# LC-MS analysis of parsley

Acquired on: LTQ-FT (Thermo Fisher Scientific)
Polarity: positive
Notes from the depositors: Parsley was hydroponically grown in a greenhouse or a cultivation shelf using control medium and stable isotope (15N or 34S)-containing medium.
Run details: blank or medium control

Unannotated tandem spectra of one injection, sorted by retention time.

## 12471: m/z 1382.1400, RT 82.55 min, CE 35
{"productMz": [1146.9054, 1181.9614, 1354.7181, 1364.7119, 1374.1329],
 "h": [59, 96, 100, 85, 81]}

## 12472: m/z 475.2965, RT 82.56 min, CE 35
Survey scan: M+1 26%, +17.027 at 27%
{"productMz": [179.1548, 278.7920, 317.2798, 334.2292, 363.2883, 364.1738, 372.2255, 391.3606, 399.6751, 408.8965, 417.6992, 419.1913, 420.2249, 427.9314, 430.1282, 432.0147, 434.9190, 439.4913, 440.4145, 445.0816, 448.3796, 457.2773, 458.3621, 459.2107, 460.3499, 461.9071, 466.4312, 467.2087],
 "h": [1, 1, 1, 2, 19, 31, 1, 1, 1, 3, 3, 69, 100, 2, 1, 2, 3, 2, 1, 1, 2, 3, 17, 4, 2, 2, 2, 5]}

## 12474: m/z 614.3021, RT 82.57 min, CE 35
{"productMz": [252.1410, 267.0471, 297.1286, 328.0765, 381.8708, 390.0570, 407.0040, 454.1807, 463.7256, 465.5513, 501.1867, 509.1422, 517.1997, 521.3250, 525.2781, 537.5262, 550.1339, 553.7178, 556.4001, 567.6865, 568.5529, 573.0180, 578.0931, 595.6891, 596.4564, 597.2101, 599.7861, 612.2714],
 "h": [23, 11, 10, 9, 33, 18, 21, 11, 12, 12, 12, 13, 12, 18, 9, 30, 14, 13, 13, 91, 13, 27, 10, 100, 50, 13, 13, 15]}

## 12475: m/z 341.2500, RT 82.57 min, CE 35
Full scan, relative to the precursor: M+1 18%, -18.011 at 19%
{"productMz": [109.0307, 110.9644, 121.0979, 122.0440, 123.1551, 131.0537, 134.9894, 149.0728, 175.1780, 273.2473, 287.0831, 297.2918, 307.1891, 323.2326, 324.3036, 325.3179],
 "h": [1, 1, 1, 1, 2, 1, 2, 1, 1, 1, 1, 1, 9, 1, 32, 100]}

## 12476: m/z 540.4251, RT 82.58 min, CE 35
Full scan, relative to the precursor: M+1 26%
{"productMz": [283.3167, 300.3572, 340.3785, 341.4025, 422.7634, 440.7802, 483.4223, 522.6474, 523.3712, 524.1913],
 "h": [9, 3, 100, 46, 2, 1, 1, 1, 5, 1]}

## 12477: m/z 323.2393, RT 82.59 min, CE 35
{"productMz": [95.1216, 105.0583, 107.0200, 120.9818, 135.0544, 147.1317, 149.0625, 151.0983, 163.0848, 169.0823, 171.1396, 183.1375, 195.0172, 197.1400, 209.1473, 211.0664, 247.2564, 251.1711, 263.2572, 265.2334, 268.2211, 277.1016, 279.2400, 282.0632, 287.2292, 295.1541, 305.3146, 308.2474],
 "h": [10, 10, 9, 10, 16, 12, 11, 12, 10, 10, 13, 15, 11, 16, 10, 11, 39, 10, 15, 12, 13, 10, 11, 9, 16, 13, 100, 16]}

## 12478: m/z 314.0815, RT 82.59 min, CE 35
{"productMz": [96.9931, 108.9584, 127.1720, 130.0161, 141.1573, 142.9718, 151.0331, 153.8994, 158.9333, 193.2235, 197.7910, 210.9270, 214.0744, 219.2247, 244.8998, 253.8269, 257.0707, 259.3154, 270.1524, 272.8161, 278.2875, 285.2588, 286.3139, 292.3235, 295.2985, 296.2758, 297.1009, 305.2732],
 "h": [1, 2, 2, 1, 3, 1, 1, 3, 5, 2, 1, 1, 2, 2, 14, 7, 2, 2, 3, 27, 3, 4, 34, 4, 20, 100, 2, 5]}

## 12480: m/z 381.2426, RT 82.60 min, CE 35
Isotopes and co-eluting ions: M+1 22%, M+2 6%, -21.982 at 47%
{"productMz": [309.1596, 321.2436, 322.3879, 323.3727, 335.1750, 339.9937, 360.0714, 363.2425, 364.2087],
 "h": [1, 2, 1, 2, 1, 2, 1, 100, 2]}

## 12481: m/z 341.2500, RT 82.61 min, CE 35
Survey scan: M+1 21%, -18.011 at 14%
{"productMz": [109.1160, 134.9881, 148.1036, 175.0932, 219.0724, 269.1031, 273.2908, 296.2687, 301.3733, 307.2817, 315.2827, 324.3835, 325.2936],
 "h": [3, 2, 1, 1, 1, 1, 2, 1, 1, 6, 3, 29, 100]}

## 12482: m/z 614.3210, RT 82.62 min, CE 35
{"productMz": [219.1310, 284.2972, 335.9865, 341.3401, 342.2900, 360.9229, 371.1767, 372.9792, 375.0648, 381.1416, 415.0783, 425.4917, 451.4655, 467.3654, 472.7453, 507.8493, 513.3445, 527.2413, 552.1051, 554.1812, 555.3732, 572.7982, 583.3101, 590.1216, 595.7511, 596.7372, 597.7232, 606.0202],
 "h": [13, 27, 28, 19, 16, 20, 27, 14, 22, 45, 20, 14, 24, 16, 13, 19, 30, 18, 39, 20, 34, 98, 18, 15, 100, 82, 25, 18]}

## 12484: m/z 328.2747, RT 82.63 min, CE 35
{"productMz": [94.9676, 109.0775, 123.0080, 124.9612, 129.0063, 142.9706, 144.0487, 146.1938, 154.1155, 154.9212, 156.0270, 169.0990, 186.1510, 200.1840, 213.1376, 214.1908, 227.2550, 228.1639, 242.2580, 249.0287, 250.1212, 282.1798, 286.9440, 292.2994, 300.3161, 310.3016, 311.1694, 318.2438],
 "h": [2, 2, 1, 1, 2, 2, 4, 2, 1, 2, 3, 1, 1, 1, 4, 5, 3, 4, 4, 1, 8, 5, 3, 4, 2, 100, 3, 1]}

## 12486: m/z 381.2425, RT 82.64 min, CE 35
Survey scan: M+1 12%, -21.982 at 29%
{"productMz": [287.0852, 309.2012, 321.3722, 323.3907, 335.0205, 339.9419, 363.3128],
 "h": [1, 1, 2, 1, 1, 4, 100]}

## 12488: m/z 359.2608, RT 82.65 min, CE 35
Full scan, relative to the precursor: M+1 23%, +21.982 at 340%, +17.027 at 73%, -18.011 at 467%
{"productMz": [105.9782, 132.9684, 135.1028, 159.1391, 160.1914, 202.1109, 215.1047, 218.1982, 219.0875, 221.1816, 233.2329, 244.1129, 245.1429, 247.1519, 251.2788, 255.1693, 265.2083, 271.2239, 312.3345, 313.1950, 315.3763, 318.1180, 323.1789, 324.1670, 340.4112, 341.2892, 342.3094, 343.8366],
 "h": [1, 2, 1, 2, 1, 2, 2, 1, 2, 1, 1, 1, 1, 3, 13, 2, 6, 2, 2, 2, 1, 3, 6, 2, 49, 100, 1, 1]}

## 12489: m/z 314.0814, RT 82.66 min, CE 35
{"productMz": [94.9869, 123.0110, 138.1371, 143.8238, 159.1064, 175.0762, 185.0135, 195.8614, 197.1264, 199.1322, 211.2110, 219.1914, 230.1963, 235.0916, 237.1147, 239.0536, 245.0466, 267.0707, 268.2296, 272.9552, 283.3302, 287.0520, 290.8845, 291.7328, 295.2678, 296.3051, 298.0761, 301.3685],
 "h": [2, 2, 2, 2, 2, 3, 7, 1, 2, 2, 3, 4, 2, 3, 2, 2, 18, 3, 7, 17, 4, 2, 5, 3, 25, 100, 2, 2]}

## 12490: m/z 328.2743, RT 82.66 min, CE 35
{"productMz": [94.9579, 97.1175, 109.0604, 111.1260, 128.9572, 131.0997, 143.0859, 144.1382, 169.0800, 171.0965, 212.9080, 214.1841, 222.0366, 227.2247, 228.1902, 249.2100, 250.2986, 281.2362, 282.2460, 291.2849, 292.3031, 293.1982, 299.2971, 300.3743, 309.2603, 310.2379, 311.1255, 319.2193],
 "h": [2, 3, 1, 2, 3, 2, 3, 2, 1, 1, 3, 4, 2, 3, 4, 3, 6, 4, 4, 2, 4, 1, 3, 1, 22, 100, 5, 1]}

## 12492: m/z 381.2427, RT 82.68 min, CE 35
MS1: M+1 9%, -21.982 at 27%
{"productMz": [209.2172, 293.2137, 321.3000, 323.2522, 339.7120, 363.2529, 364.0163],
 "h": [1, 1, 2, 1, 2, 100, 1]}

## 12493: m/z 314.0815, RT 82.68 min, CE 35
{"productMz": [116.8550, 125.0118, 157.9674, 159.1289, 169.0662, 185.1605, 188.1082, 189.1401, 197.1365, 226.1831, 227.0132, 230.1111, 240.9340, 245.0536, 254.2906, 267.0073, 270.9725, 272.2862, 272.9460, 282.2737, 283.0276, 284.1383, 285.2986, 291.0858, 295.8214, 297.1257, 298.2558, 304.7521],
 "h": [6, 12, 6, 5, 5, 9, 7, 6, 5, 8, 14, 5, 5, 58, 9, 6, 6, 16, 43, 5, 5, 13, 5, 7, 100, 18, 7, 6]}

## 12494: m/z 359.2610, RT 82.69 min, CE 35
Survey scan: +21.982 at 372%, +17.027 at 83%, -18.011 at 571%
{"productMz": [106.0589, 121.1090, 147.1200, 150.9109, 163.0375, 197.1768, 202.1995, 217.2021, 247.2945, 265.2875, 271.2225, 283.3141, 296.1299, 315.2581, 317.9754, 323.3409, 327.2000, 331.2444, 341.3087, 342.1850, 350.1396, 355.2007],
 "h": [2, 3, 2, 2, 1, 2, 1, 3, 5, 7, 2, 3, 3, 4, 2, 6, 2, 2, 100, 1, 2, 1]}

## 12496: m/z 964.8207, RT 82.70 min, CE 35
{"productMz": [424.2096, 429.1984, 430.8075, 519.3959, 563.0500, 667.5396, 683.4241, 694.7556, 792.8151, 808.1467, 820.5932, 833.6573, 857.9621, 863.1240, 890.3115, 920.5724, 929.7924, 941.3367, 945.9705, 946.8941, 947.5102],
 "h": [14, 14, 15, 52, 43, 8, 40, 13, 17, 23, 12, 20, 12, 46, 17, 22, 23, 43, 100, 69, 3]}

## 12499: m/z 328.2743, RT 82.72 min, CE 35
{"productMz": [94.9066, 110.9526, 129.0053, 130.0335, 130.9867, 143.0219, 144.0724, 154.9931, 158.1542, 167.0951, 169.0207, 183.1005, 197.1002, 199.0596, 200.1723, 213.0222, 214.1658, 227.1504, 228.1332, 250.2172, 282.3041, 287.0623, 292.2661, 293.2444, 299.6945, 310.2693, 311.1204, 319.2286],
 "h": [1, 2, 3, 2, 2, 3, 1, 2, 1, 1, 2, 2, 2, 1, 4, 4, 6, 3, 6, 8, 6, 2, 4, 2, 4, 100, 2, 2]}

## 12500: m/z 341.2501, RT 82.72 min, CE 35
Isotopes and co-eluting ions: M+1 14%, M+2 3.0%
{"productMz": [108.9500, 121.0567, 122.0577, 123.0789, 135.0375, 143.0566, 147.0009, 149.1172, 157.1862, 160.8787, 163.1030, 173.1434, 175.1113, 189.1175, 203.0140, 217.0501, 231.1539, 232.2267, 245.1544, 248.2932, 299.0579, 300.3250, 305.3128, 306.3068, 311.1306, 314.3589, 323.2891, 324.3277],
 "h": [4, 8, 2, 2, 6, 2, 3, 4, 2, 3, 2, 2, 2, 2, 2, 3, 3, 2, 4, 3, 2, 2, 2, 3, 2, 11, 85, 100]}

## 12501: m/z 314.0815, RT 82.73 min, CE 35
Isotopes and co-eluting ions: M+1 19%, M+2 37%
{"productMz": [106.0966, 117.0661, 123.1589, 160.9884, 175.1410, 177.0440, 187.2258, 188.1744, 195.0837, 246.1290, 247.0133, 252.2953, 255.0355, 256.7908, 260.1178, 262.0252, 267.1037, 273.3246, 275.1418, 278.0353, 280.9107, 283.1649, 285.2451, 287.3215, 288.2036, 298.1745, 298.7813, 302.2055],
 "h": [10, 20, 17, 14, 10, 22, 11, 16, 11, 12, 73, 13, 19, 10, 11, 8, 20, 46, 38, 9, 10, 41, 22, 31, 27, 100, 21, 22]}

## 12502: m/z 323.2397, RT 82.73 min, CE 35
{"productMz": [94.9562, 119.0581, 121.0773, 129.0269, 135.0897, 142.9029, 149.1552, 153.0690, 169.0674, 183.1633, 185.1648, 195.0807, 197.1807, 205.2007, 209.1720, 223.1883, 227.1605, 245.2454, 247.1711, 253.1097, 264.9953, 268.2194, 277.0706, 279.2439, 282.1529, 287.2518, 295.3621, 305.3072],
 "h": [10, 11, 13, 8, 22, 11, 7, 8, 12, 14, 14, 10, 19, 9, 14, 8, 9, 24, 28, 13, 22, 7, 16, 7, 7, 25, 14, 100]}

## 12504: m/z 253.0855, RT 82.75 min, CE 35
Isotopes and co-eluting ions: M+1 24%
{"productMz": [94.9953, 103.0799, 123.0659, 128.9952, 137.1333, 151.0856, 151.9509, 156.9064, 163.0585, 165.1501, 166.9645, 169.1214, 175.0041, 179.0715, 195.0067, 197.2202, 198.1552, 207.2298, 211.0175, 212.0975, 217.0942, 224.1019, 225.1659, 234.1304, 235.1935, 237.0377, 238.0858, 238.8628],
 "h": [3, 2, 5, 8, 4, 100, 7, 3, 2, 4, 2, 3, 2, 3, 4, 9, 2, 4, 7, 6, 5, 5, 14, 2, 39, 3, 19, 2]}

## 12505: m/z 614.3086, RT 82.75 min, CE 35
{"productMz": [235.2314, 265.0374, 269.1414, 283.0360, 286.9919, 311.0645, 371.4528, 377.0789, 483.9511, 514.5951, 521.2584, 533.5588, 537.3986, 542.0124, 552.4999, 553.4230, 557.4404, 561.3226, 567.8409, 570.7663, 572.1307, 573.2025, 589.8727, 590.7630, 591.5709, 595.2560, 596.3065, 597.2750],
 "h": [9, 13, 16, 11, 12, 8, 8, 19, 8, 7, 8, 10, 12, 11, 9, 9, 7, 16, 15, 28, 33, 35, 8, 38, 11, 71, 100, 16]}

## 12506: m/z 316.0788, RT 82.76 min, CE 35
{"productMz": [95.0207, 122.0624, 145.1445, 158.8380, 160.9711, 165.0806, 174.8907, 187.0083, 189.0387, 190.9993, 200.9883, 227.0006, 227.9619, 229.0321, 243.2349, 247.2263, 256.2704, 267.0920, 271.1710, 275.0650, 278.9094, 283.3194, 284.2079, 297.3681, 298.2202, 298.8677, 307.1249, 312.2876],
 "h": [8, 8, 4, 6, 14, 4, 9, 21, 5, 13, 6, 9, 8, 8, 7, 81, 8, 6, 7, 24, 6, 31, 18, 100, 30, 6, 16, 7]}

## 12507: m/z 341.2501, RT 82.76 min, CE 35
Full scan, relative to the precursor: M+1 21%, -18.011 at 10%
{"productMz": [107.0613, 109.0467, 121.1016, 123.1142, 135.0740, 136.0070, 146.8761, 149.1591, 161.1167, 163.1169, 175.0823, 187.1656, 189.0834, 203.2362, 217.1617, 231.1060, 232.0551, 246.3105, 248.2787, 293.2014, 295.1423, 300.2015, 300.9290, 305.2471, 306.2762, 323.2688, 324.2884, 333.3928],
 "h": [2, 2, 5, 2, 7, 2, 3, 4, 3, 2, 4, 1, 2, 2, 3, 3, 2, 2, 4, 2, 2, 2, 3, 2, 2, 72, 100, 2]}

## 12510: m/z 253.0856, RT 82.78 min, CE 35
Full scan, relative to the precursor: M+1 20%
{"productMz": [81.1000, 107.0401, 109.0558, 123.0395, 127.0475, 128.9711, 133.0752, 147.1564, 150.9294, 152.0569, 155.0136, 157.0598, 167.1273, 168.1343, 169.1028, 175.0391, 176.9809, 178.8841, 183.0091, 193.0323, 194.9476, 197.0078, 217.1906, 225.1989, 235.1068, 236.2056, 238.1833, 239.1923],
 "h": [2, 2, 2, 1, 2, 7, 1, 2, 100, 7, 1, 1, 1, 2, 5, 6, 7, 2, 4, 4, 5, 12, 5, 17, 29, 3, 12, 2]}

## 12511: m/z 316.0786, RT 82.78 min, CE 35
{"productMz": [108.9432, 119.0004, 121.8913, 123.0548, 161.1032, 177.1311, 187.0711, 190.9722, 199.0599, 226.7610, 242.1328, 244.0692, 247.1825, 253.2639, 259.2801, 267.2148, 270.1065, 272.0432, 274.1767, 275.0551, 279.3018, 283.2208, 295.9016, 297.3494, 298.2199, 299.2325, 301.0505, 306.7178],
 "h": [9, 5, 6, 10, 19, 4, 24, 9, 5, 8, 5, 3, 100, 6, 6, 4, 6, 6, 21, 19, 7, 34, 6, 86, 87, 6, 19, 11]}

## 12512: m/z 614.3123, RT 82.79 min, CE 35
{"productMz": [283.1081, 295.0616, 319.3523, 331.3259, 350.2994, 365.4175, 367.2904, 395.3072, 417.1729, 473.7884, 482.5807, 517.1974, 539.2583, 541.5045, 543.8336, 552.8307, 555.5622, 567.7643, 568.5604, 572.4041, 573.1807, 579.9749, 590.9575, 592.1671, 595.5067, 596.6918, 597.5118, 605.7652],
 "h": [20, 39, 19, 19, 34, 28, 18, 27, 18, 26, 20, 19, 22, 19, 26, 69, 16, 76, 33, 46, 33, 28, 36, 15, 100, 79, 73, 38]}

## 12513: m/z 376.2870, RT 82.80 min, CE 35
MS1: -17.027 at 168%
{"productMz": [118.9856, 135.0877, 148.9661, 151.8807, 153.1543, 155.1481, 157.1672, 212.8913, 248.0435, 249.8147, 271.0735, 272.7611, 277.3293, 297.3233, 313.2934, 314.3706, 318.3484, 319.3184, 325.8044, 327.4001, 330.2168, 331.2057, 334.3046, 335.0101, 341.3112, 352.8645, 355.7382, 359.3356],
 "h": [9, 13, 9, 10, 9, 11, 8, 22, 17, 10, 11, 12, 24, 17, 10, 15, 15, 11, 12, 19, 35, 10, 45, 45, 88, 11, 16, 100]}

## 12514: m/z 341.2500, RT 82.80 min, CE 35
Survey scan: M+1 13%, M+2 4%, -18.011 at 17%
{"productMz": [107.0085, 109.0866, 121.0143, 122.0389, 123.1528, 135.0794, 147.0356, 149.0895, 160.9751, 172.9677, 175.0246, 187.1545, 189.0971, 203.1586, 217.2217, 218.1000, 231.1688, 245.2849, 247.2959, 271.1512, 293.1967, 299.3380, 300.9336, 305.2686, 306.3140, 323.3043, 324.2717, 325.0947],
 "h": [1, 4, 5, 3, 2, 6, 4, 4, 4, 3, 2, 2, 2, 1, 4, 1, 3, 2, 7, 2, 2, 1, 2, 2, 2, 81, 100, 3]}

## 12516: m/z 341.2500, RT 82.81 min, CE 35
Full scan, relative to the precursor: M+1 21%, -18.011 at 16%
{"productMz": [107.0038, 109.0717, 121.0635, 135.0900, 143.0881, 147.1119, 149.1618, 161.1145, 163.0525, 173.0265, 175.0473, 177.2162, 187.0846, 203.1560, 217.1760, 229.1601, 231.2138, 245.2483, 257.0959, 299.2725, 305.2781, 323.2434],
 "h": [1, 2, 4, 5, 1, 2, 3, 3, 1, 2, 2, 1, 1, 1, 2, 1, 2, 2, 1, 1, 2, 100]}

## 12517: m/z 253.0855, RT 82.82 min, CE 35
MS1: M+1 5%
{"productMz": [95.0086, 105.0143, 123.1303, 128.9784, 133.1465, 136.9530, 147.0133, 150.9432, 151.9869, 167.0993, 175.0798, 176.9416, 179.1587, 185.0190, 194.8398, 197.2020, 198.0900, 199.1597, 207.0771, 209.0944, 211.0129, 212.0504, 217.1694, 224.0670, 225.1669, 234.0891, 235.1884, 238.1095],
 "h": [3, 3, 2, 11, 3, 2, 2, 100, 8, 2, 4, 5, 2, 3, 8, 9, 2, 2, 2, 5, 6, 2, 7, 2, 14, 4, 25, 13]}

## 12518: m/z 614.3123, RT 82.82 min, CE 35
{"productMz": [265.2441, 312.0667, 325.6583, 331.3755, 350.4213, 359.3085, 365.4482, 425.4451, 446.5118, 463.4985, 464.4373, 471.3473, 483.5716, 489.2678, 494.9191, 509.6671, 525.3862, 537.5013, 553.6737, 567.4085, 568.1473, 572.2151, 573.1220, 582.0970, 587.3736, 595.5953, 596.4911, 597.4944],
 "h": [7, 7, 8, 7, 10, 10, 11, 8, 8, 8, 11, 9, 9, 9, 11, 10, 10, 12, 8, 33, 12, 17, 22, 28, 7, 34, 100, 16]}

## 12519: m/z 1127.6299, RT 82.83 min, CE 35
{"productMz": [534.1385, 538.5464, 672.0771, 893.8575, 957.7544, 996.2000, 1012.5081, 1047.9561, 1049.5544, 1068.0914, 1088.6844, 1109.4180, 1110.1074, 1117.6633],
 "h": [21, 75, 72, 63, 28, 52, 80, 77, 24, 40, 65, 64, 100, 29]}

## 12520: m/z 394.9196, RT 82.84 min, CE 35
{"productMz": [123.0961, 199.1154, 213.1782, 225.1188, 231.2623, 242.9971, 265.2555, 268.3268, 275.3081, 309.3237, 329.1484, 335.3418, 336.2183, 337.3022, 341.3279, 345.1368, 348.2478, 349.3732, 351.3952, 353.0674, 354.1126, 359.3927, 364.8350, 373.4076, 374.1476, 376.3264, 377.3020, 385.4601],
 "h": [3, 3, 3, 3, 3, 5, 3, 3, 3, 4, 5, 8, 5, 12, 7, 2, 23, 13, 5, 5, 4, 8, 6, 4, 3, 36, 100, 5]}

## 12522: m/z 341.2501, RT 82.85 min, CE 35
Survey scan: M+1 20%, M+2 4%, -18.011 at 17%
{"productMz": [107.0469, 109.0398, 121.0594, 123.1284, 133.0162, 135.1196, 143.0704, 147.0322, 149.0690, 156.9658, 161.0773, 175.0871, 187.1807, 189.0487, 217.1581, 231.1335, 245.1511, 247.2934, 295.1672, 305.2601, 323.2310],
 "h": [1, 2, 4, 1, 1, 5, 1, 2, 2, 1, 2, 1, 1, 1, 2, 2, 2, 6, 1, 2, 100]}

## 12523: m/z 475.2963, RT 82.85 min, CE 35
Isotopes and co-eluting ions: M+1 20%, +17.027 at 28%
{"productMz": [363.2538, 419.1587, 419.7709, 456.5157, 457.5155],
 "h": [32, 100, 1, 1, 3]}

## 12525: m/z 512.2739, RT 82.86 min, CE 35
{"productMz": [179.0335, 220.1818, 292.2365, 305.1109, 322.6662, 324.2987, 333.9770, 341.2590, 353.2211, 354.2282, 369.1508, 382.7967, 391.2162, 393.2634, 395.7617, 396.3641, 422.1833, 423.8589, 456.5294, 465.5272, 468.4060, 471.2734, 477.2385, 481.5428, 488.6514, 494.3412, 495.6802, 503.0975],
 "h": [16, 12, 18, 9, 30, 30, 11, 13, 14, 13, 18, 42, 23, 16, 20, 14, 12, 11, 17, 10, 10, 34, 28, 14, 24, 100, 13, 19]}

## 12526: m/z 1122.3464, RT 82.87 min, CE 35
{"productMz": [323.1801, 441.8112, 547.4084, 647.1454, 668.2198, 679.2669, 746.4584, 754.4321, 766.3235, 766.9756, 770.1343, 778.2363, 779.1945, 790.1807, 856.5128, 858.1003, 870.3826, 877.9397, 879.2607, 890.0858, 891.3015, 905.7156, 990.0327, 991.2693, 1059.7202, 1063.4432, 1085.6930],
 "h": [1, 3, 2, 5, 4, 8, 3, 6, 6, 8, 2, 30, 1, 28, 6, 5, 3, 35, 1, 37, 3, 2, 100, 27, 3, 11, 5]}

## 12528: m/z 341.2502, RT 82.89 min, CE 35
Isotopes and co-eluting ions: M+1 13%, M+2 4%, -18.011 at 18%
{"productMz": [106.9151, 109.0019, 121.0592, 123.1157, 132.9891, 135.0657, 146.9720, 149.1005, 151.1762, 161.0740, 173.1639, 175.0668, 187.1207, 189.0043, 191.0335, 203.1301, 217.1246, 231.1241, 245.2977, 259.2780, 299.3103, 305.3168, 312.2961, 323.2682],
 "h": [2, 2, 4, 1, 1, 4, 2, 2, 1, 3, 1, 2, 2, 1, 1, 1, 3, 2, 2, 1, 2, 4, 1, 100]}

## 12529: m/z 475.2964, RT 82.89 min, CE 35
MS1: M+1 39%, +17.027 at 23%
{"productMz": [363.2606, 403.1878, 415.3023, 418.6543, 419.2763, 451.8629, 456.5333, 457.3624],
 "h": [36, 2, 1, 5, 100, 1, 1, 5]}

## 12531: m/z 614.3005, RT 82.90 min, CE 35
{"productMz": [221.0677, 252.2240, 268.0211, 323.3669, 331.3365, 333.7220, 347.7894, 367.2714, 401.8348, 424.4304, 440.3654, 451.3110, 456.7355, 480.6558, 488.3669, 489.2204, 536.6367, 553.3776, 554.9011, 563.7286, 567.7197, 572.3339, 573.4296, 585.3818, 586.1036, 594.9951, 596.2643, 597.1487],
 "h": [10, 11, 11, 18, 17, 16, 13, 16, 12, 14, 18, 15, 12, 11, 13, 14, 25, 19, 15, 14, 57, 16, 39, 12, 15, 30, 100, 30]}

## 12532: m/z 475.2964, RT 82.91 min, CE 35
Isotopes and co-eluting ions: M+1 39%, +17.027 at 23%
{"productMz": [211.2378, 225.1392, 231.2724, 255.3010, 305.3257, 319.2134, 335.2679, 363.2550, 364.2072, 365.3220, 395.1165, 402.4026, 412.9414, 416.3733, 419.1412, 420.1606, 420.9518, 433.3133, 438.3738, 444.1358, 446.6546, 449.4402, 452.2413, 457.7191, 458.5554, 459.3889, 466.7517, 468.1595],
 "h": [2, 2, 1, 2, 1, 1, 2, 21, 35, 1, 2, 2, 1, 2, 69, 100, 5, 2, 2, 2, 1, 2, 2, 12, 13, 2, 1, 2]}

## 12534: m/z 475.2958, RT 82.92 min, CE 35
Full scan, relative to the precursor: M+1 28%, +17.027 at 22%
{"productMz": [363.1550, 419.1454, 429.3345, 439.4690, 456.4427, 457.4559],
 "h": [35, 100, 2, 1, 2, 5]}

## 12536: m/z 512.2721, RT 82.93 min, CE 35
{"productMz": [183.1044, 205.1596, 219.2323, 230.2537, 281.0580, 288.0262, 297.2277, 308.0726, 310.8152, 341.3323, 344.9853, 369.0899, 405.2775, 408.3565, 412.1074, 451.6928, 458.5548, 461.5168, 466.8437, 467.6746, 470.7021, 477.1930, 480.0113, 488.2461, 493.4805, 494.4473, 496.3068, 502.8590],
 "h": [8, 9, 15, 15, 25, 9, 25, 8, 12, 8, 9, 17, 13, 9, 13, 23, 11, 14, 8, 13, 11, 14, 11, 12, 75, 100, 9, 29]}

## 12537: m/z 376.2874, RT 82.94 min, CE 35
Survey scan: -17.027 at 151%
{"productMz": [126.8903, 180.9794, 184.0425, 190.9069, 226.9766, 229.1594, 246.2459, 247.2968, 249.1856, 296.2065, 300.0231, 304.3014, 305.1966, 313.2842, 316.8488, 327.4012, 330.2108, 335.0371, 341.3316, 345.2926, 347.2566, 348.2001, 353.8361, 355.8815, 357.1814, 358.2581, 359.1730, 367.2574],
 "h": [10, 11, 12, 8, 6, 6, 17, 14, 20, 8, 12, 12, 17, 13, 10, 45, 15, 51, 68, 16, 8, 49, 13, 12, 16, 96, 100, 40]}

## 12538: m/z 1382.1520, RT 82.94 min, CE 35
{"productMz": [905.4839, 1100.1797, 1186.8403, 1281.4426, 1307.7810, 1364.3673],
 "h": [88, 32, 29, 75, 47, 100]}

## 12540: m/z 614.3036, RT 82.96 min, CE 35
{"productMz": [269.0916, 281.1865, 310.3747, 331.2935, 413.4640, 415.3052, 425.4785, 455.5237, 481.1822, 483.5087, 499.1619, 551.2276, 556.5321, 561.2570, 564.4584, 567.7309, 568.5859, 569.8068, 570.8447, 572.3826, 573.2176, 578.3134, 581.8369, 594.0324, 595.4616, 596.5860, 597.5142, 605.8297],
 "h": [21, 18, 18, 17, 31, 25, 76, 22, 19, 16, 18, 18, 32, 20, 16, 44, 41, 40, 18, 31, 18, 18, 33, 23, 100, 88, 17, 65]}

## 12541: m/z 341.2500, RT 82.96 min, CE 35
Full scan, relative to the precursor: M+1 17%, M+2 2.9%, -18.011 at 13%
{"productMz": [108.8973, 121.1184, 123.0920, 130.9139, 135.1478, 136.0810, 149.1469, 150.8318, 175.1462, 185.1141, 197.2535, 206.7613, 249.1758, 273.3174, 296.3250, 297.2927, 307.2876, 323.1425, 325.3801],
 "h": [2, 1, 2, 3, 2, 1, 1, 1, 1, 1, 1, 2, 1, 1, 1, 2, 7, 1, 100]}
